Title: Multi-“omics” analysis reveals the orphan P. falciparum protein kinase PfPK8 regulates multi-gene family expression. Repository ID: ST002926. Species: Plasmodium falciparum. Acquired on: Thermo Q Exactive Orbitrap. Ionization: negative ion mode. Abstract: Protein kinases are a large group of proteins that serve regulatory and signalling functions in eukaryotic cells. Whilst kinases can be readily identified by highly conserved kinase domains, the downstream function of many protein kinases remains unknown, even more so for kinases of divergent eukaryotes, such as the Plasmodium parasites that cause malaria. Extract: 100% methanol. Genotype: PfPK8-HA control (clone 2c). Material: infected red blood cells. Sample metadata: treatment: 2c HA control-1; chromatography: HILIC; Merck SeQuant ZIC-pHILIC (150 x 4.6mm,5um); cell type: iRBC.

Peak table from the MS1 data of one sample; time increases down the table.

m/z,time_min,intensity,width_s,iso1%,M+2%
503.823,25.89,5.4e4,6,-,-
556.806,25.89,5.3e4,8,-,-
376.865,25.89,5.0e4,5,-,-
495.836,25.90,1.1e5,6,-,-
442.853,25.90,7.8e4,6,-,-
112.999,25.90,7.1e4,15,-,-
112.977,25.92,2.3e5,18,-,-
864.725,25.92,5.4e4,7,-,-
91.040,25.96,5.9e4,246,-,-
142.051,25.96,5.0e4,603,-,-
157.087,25.97,6.5e4,74,-,-
822.754,25.97,5.5e4,4,-,-
171.103,25.99,1.4e5,628,-,-
895.366,25.99,1.0e5,8,-,-
683.771,25.99,9.3e4,5,-,-
91.022,25.99,8.1e4,21,-,-
772.245,25.99,7.8e4,11,-,-
648.120,25.99,6.5e4,5,-,-
689.449,25.99,6.3e4,9,-,-
101.989,26.00,2.0e5,5,-,-
98.967,26.00,7.4e4,43,-,-
792.244,26.00,7.2e4,6,-,-
115.040,26.02,1.2e5,276,-,-
966.013,26.02,1.1e5,11,-,-
752.768,26.02,7.7e4,6,-,-
686.782,26.02,5.1e4,5,-,-
100.992,26.04,4.5e5,6,-,-
166.971,26.04,1.9e5,5,-,-
746.753,26.06,1.2e5,6,-,-
141.982,26.07,1.4e5,24,-,-
218.950,26.07,1.4e5,21,-,-
931.190,26.07,7.6e4,8,-,-
1089.635,26.07,7.5e4,6,-,-
112.993,26.10,2.9e5,7,-,-
196.968,26.10,1.7e5,20,-,-
822.751,26.10,9.8e4,9,-,-
206.929,26.12,2.0e5,13,-,-
184.950,26.12,1.6e5,13,-,-
674.796,26.15,3.1e5,14,-,-
758.761,26.15,3.1e5,13,-,-
